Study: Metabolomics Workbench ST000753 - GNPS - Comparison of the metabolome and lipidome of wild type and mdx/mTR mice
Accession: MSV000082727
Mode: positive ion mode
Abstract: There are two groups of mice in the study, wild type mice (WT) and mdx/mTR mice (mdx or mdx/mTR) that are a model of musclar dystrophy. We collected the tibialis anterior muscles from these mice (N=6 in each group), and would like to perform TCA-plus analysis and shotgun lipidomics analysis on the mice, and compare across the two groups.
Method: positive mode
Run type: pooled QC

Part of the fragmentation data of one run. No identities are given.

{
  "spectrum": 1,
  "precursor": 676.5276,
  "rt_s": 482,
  "masses": [149.1301,163.1530,181.0891,197.0804,223.1010,231.1045,237.1107,245.1187,245.2304,271.2388,327.2838,339.2930,353.3076,355.2251,363.2864,377.3084,616.1758,616.2181,627.4698,641.4811,641.5071,641.5488,643.5224,658.6351,659.5054,659.5524,674.3915,676.5372],
  "heights": [13,10,8,139,8,11,11,8,8,8,10,15,29,11,18,11,56,9,8,14,19,52,18,8,137,53,12,999]
}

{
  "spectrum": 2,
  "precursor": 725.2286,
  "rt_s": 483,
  "masses": [59.0632,609.4059,643.5258,664.4507,665.4624,667.5321,725.2287],
  "heights": [113,72,906,52,240,46,999]
}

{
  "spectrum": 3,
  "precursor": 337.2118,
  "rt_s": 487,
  "masses": [59.0631,337.2107],
  "heights": [999,590]
}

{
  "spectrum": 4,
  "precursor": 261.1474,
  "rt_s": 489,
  "masses": [98.9776,99.9764,140.0022,140.0094,140.9976,158.9947,159.9982],
  "heights": [999,298,352,88,530,375,941]
}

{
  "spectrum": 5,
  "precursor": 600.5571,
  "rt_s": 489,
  "masses": [299.2574,313.2717,327.2909,565.5132,583.5127,600.5508],
  "heights": [55,249,291,999,59,391]
}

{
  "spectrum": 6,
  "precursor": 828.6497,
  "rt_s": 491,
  "masses": [264.2681,618.6179,630.6177,632.6326,648.6285,666.6385,810.6801],
  "heights": [117,74,353,50,474,55,999]
}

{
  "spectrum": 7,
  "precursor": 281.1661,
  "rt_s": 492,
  "masses": [121.0283,123.0327,149.0236,150.0263,151.0283,205.0835,206.0881,207.0918,281.1658],
  "heights": [52,40,577,758,999,65,113,211,275]
}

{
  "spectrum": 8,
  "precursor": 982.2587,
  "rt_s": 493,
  "masses": [223.0613,266.9998,281.0500,297.0817,341.0155,355.0711,371.1012,429.0891,445.1192,503.1141,519.1339,982.2590],
  "heights": [8,15,35,14,36,132,150,66,114,11,23,999]
}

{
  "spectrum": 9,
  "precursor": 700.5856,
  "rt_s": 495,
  "masses": [88.1158,89.0706,293.2236,311.2268,355.3210,385.2634,427.2964,580.5197,580.5507,602.5190,665.5365,682.4982,683.5267,683.5723],
  "heights": [72,53,72,74,599,165,130,325,590,999,108,110,494,55]
}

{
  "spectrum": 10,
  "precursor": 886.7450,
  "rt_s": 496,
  "masses": [59.0621,224.1710,492.3717,645.4718,648.6570,701.5505,769.4774,785.5806,798.6974,804.5688,810.6853,826.5103,826.5333,826.5703,826.6199,826.6730,828.5296,828.5591,828.6450,828.7009,834.6854,834.7227,838.6056,842.5463,850.6158,868.7123,883.9207,886.7396],
  "heights": [10,6,17,16,11,8,38,6,6,17,24,8,8,26,6,14,31,83,20,19,31,12,6,6,6,8,6,999]
}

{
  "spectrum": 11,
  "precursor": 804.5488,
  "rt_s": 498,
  "masses": [184.0732,185.0776,413.2665,414.2715,505.3849,621.4903,745.4781,746.5920,769.6254,786.6771,804.5585],
  "heights": [130,14,92,81,6,63,69,10,6,7,999]
}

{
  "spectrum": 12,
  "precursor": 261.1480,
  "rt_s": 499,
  "masses": [72.0448,98.9769,99.9753,141.0042,141.0452,159.0061,159.0337,243.1309],
  "heights": [301,999,177,280,421,447,596,553]
}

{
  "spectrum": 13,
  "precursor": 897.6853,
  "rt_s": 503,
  "masses": [301.1397,619.5221,778.6115,837.6816,839.7070,897.6785],
  "heights": [194,581,97,999,70,707]
}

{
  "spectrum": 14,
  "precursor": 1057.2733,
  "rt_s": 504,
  "masses": [281.0553,297.0715,308.2955,309.2886,341.0266,342.0255,355.0686,356.0761,371.0843,371.1031,372.0864,372.1146,429.0912,430.0859,445.1208,446.1306,503.0934,651.5374,828.5688,837.6575,997.6558,1057.2755],
  "heights": [11,13,20,9,19,10,60,54,34,65,35,30,40,48,87,33,58,46,15,67,57,999]
}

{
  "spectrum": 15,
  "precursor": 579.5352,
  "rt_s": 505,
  "masses": [301.1408,579.5332],
  "heights": [999,900]
}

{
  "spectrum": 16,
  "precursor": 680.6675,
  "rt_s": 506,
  "masses": [59.0627,381.3003,383.3133,407.3146,409.3319,495.2667,547.4728,551.3279,575.5036,607.3926,663.4548,680.6581],
  "heights": [80,260,130,125,264,169,46,209,349,315,999,328]
}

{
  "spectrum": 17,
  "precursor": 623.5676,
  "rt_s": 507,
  "masses": [264.2682,265.2715,587.5917,605.6057],
  "heights": [218,187,101,999]
}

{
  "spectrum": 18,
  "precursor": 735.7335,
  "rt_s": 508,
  "masses": [88.1131,184.0728,185.0755,264.2683,612.6138,625.5412,630.6180,630.6628,648.6309,735.7341],
  "heights": [219,159,28,20,17,9,151,10,73,999]
}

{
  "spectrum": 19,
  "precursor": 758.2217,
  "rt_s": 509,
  "masses": [147.0660,184.0731,207.0335,221.0849,267.0010,281.0525,295.1029,326.9666,341.0196,355.0716,415.0376,429.0901,503.1088,741.1989,755.8025,758.2227],
  "heights": [39,25,32,80,18,328,23,28,158,126,121,213,288,18,17,999]
}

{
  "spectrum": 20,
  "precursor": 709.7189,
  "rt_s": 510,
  "masses": [59.0632,88.1135,282.2738,407.3145,408.3064,408.3199,409.3199,409.3373,410.3211,410.3291,410.3569,411.3317,412.3386,436.3475,559.5227,576.5191,604.5268,604.5953,608.3787,622.6207,660.6494,664.4398,671.6050,692.4841,692.5744,692.6568,692.6855,707.2740],
  "heights": [255,999,159,210,172,573,530,402,172,224,153,493,192,118,134,227,954,372,256,189,194,219,392,100,796,149,149,201]
}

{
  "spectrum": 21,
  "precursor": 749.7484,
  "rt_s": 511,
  "masses": [59.0633,102.1289,184.0728,185.0718,321.2091,364.2536,364.2651,365.2636,365.2745,385.2609,385.2798,386.2752,386.2982,551.3740,608.5107,630.6108,648.5307,648.6601,651.5433,732.4749],
  "heights": [478,844,393,86,188,215,481,381,80,82,165,999,82,148,492,158,107,214,321,114]
}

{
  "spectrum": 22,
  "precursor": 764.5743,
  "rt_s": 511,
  "masses": [101.1085,102.1279,184.0723,282.2792,283.0411,385.2715,579.5353,623.5059,663.4610,679.5492,764.5727],
  "heights": [6,100,21,33,9,20,65,130,13,6,999]
}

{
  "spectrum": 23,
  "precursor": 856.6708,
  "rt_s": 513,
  "masses": [184.0732,292.2988,646.6406,658.6438,660.6838,673.5129,676.6567,715.6545,761.5090,773.5440,791.5514,797.5115,838.7115,856.6799],
  "heights": [66,25,14,56,16,108,121,20,99,53,102,134,309,999]
}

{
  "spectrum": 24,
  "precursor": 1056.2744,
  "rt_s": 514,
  "masses": [267.0024,281.0515,297.0839,341.0187,355.0705,371.1005,429.0884,445.1195,503.1095,519.1429,1056.2788],
  "heights": [12,26,10,30,112,158,74,105,16,20,999]
}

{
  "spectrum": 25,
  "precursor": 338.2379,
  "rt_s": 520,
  "masses": [59.0631,60.0643,60.0824,255.1515,279.1584,280.0948,303.3086,321.3068],
  "heights": [999,150,217,40,91,42,73,45]
}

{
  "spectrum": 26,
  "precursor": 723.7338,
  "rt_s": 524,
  "masses": [59.0631,423.3282,495.2666,551.3290,607.3873,663.4517,706.5054,723.7325],
  "heights": [88,43,113,126,190,999,142,175]
}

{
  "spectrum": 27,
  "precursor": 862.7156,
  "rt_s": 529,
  "masses": [545.4542,547.4710,549.4893,571.4629,573.4894,575.4993,591.5019,599.5056,809.6982,827.7119,845.7284,862.7170],
  "heights": [18,57,11,10,209,26,14,15,12,240,60,999]
}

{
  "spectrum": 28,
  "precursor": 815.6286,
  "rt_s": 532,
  "masses": [184.0723,797.6942,815.6175],
  "heights": [999,51,155]
}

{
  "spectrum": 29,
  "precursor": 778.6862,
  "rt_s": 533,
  "masses": [88.1125,184.0696,221.0473,237.0426,461.2876,473.3268,491.3418,575.5069,579.5541,637.5439,637.5681,713.5613,725.6124,725.6601,743.6206,760.6179,761.6305],
  "heights": [385,56,137,52,45,264,87,218,46,51,42,47,122,41,999,69,163]
}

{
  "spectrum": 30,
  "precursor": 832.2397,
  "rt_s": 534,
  "masses": [147.0645,207.0309,221.0839,266.9994,281.0509,295.1029,341.0183,355.0704,415.0367,429.0891,503.1080,577.1268,815.2150,832.2411],
  "heights": [16,16,69,21,121,16,45,348,46,69,72,35,20,999]
}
